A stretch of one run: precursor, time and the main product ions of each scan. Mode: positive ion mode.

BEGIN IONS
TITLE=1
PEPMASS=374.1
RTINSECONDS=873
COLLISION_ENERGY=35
230.8 1
248.7 1
265.8 1
320.7 3
338.6 15
373.8 100
END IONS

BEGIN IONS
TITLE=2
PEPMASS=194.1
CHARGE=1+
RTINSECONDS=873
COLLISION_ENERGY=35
165.8 1
193.7 100
END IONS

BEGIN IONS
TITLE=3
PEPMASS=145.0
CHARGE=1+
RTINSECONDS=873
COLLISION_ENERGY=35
144.6 100
END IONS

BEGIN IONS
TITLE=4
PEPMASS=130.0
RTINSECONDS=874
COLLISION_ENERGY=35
129.7 100
END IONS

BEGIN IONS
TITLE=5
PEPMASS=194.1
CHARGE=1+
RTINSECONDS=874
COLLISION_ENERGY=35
165.8 1
193.7 100
END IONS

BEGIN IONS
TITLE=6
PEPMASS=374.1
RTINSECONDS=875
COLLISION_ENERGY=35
216.8 1
248.8 1
302.8 1
320.6 2
338.1 2
338.8 14
373.8 100
END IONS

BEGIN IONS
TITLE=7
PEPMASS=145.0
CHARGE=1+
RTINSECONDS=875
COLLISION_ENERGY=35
121.9 100
END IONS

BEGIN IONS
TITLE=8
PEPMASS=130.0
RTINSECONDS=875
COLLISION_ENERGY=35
87.9 1
105.9 1
129.7 100
END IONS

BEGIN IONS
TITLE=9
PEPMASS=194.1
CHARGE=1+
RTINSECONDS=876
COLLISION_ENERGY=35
165.8 1
175.9 1
184.9 1
193.7 100
END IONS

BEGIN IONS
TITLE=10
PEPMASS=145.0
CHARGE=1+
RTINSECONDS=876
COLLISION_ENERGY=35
142.1 1
143.0 1
144.8 100
END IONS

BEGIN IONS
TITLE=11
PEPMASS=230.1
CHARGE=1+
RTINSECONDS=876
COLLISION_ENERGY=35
161.0 1
181.8 1
183.0 1
193.8 1
211.7 1
212.8 1
229.7 100
END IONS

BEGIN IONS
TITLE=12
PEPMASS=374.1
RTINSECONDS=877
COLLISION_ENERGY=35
248.8 4
265.9 6
320.7 13
338.6 100
END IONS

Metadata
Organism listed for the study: Solanum lycopersicum
Mass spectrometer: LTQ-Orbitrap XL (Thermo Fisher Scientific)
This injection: tissue: fruit; organism: Solanum lycopersicum; ecotype: Micro-Tom; cultivar: Micro-Tom; dev stage: stage 1 fruit
Dataset: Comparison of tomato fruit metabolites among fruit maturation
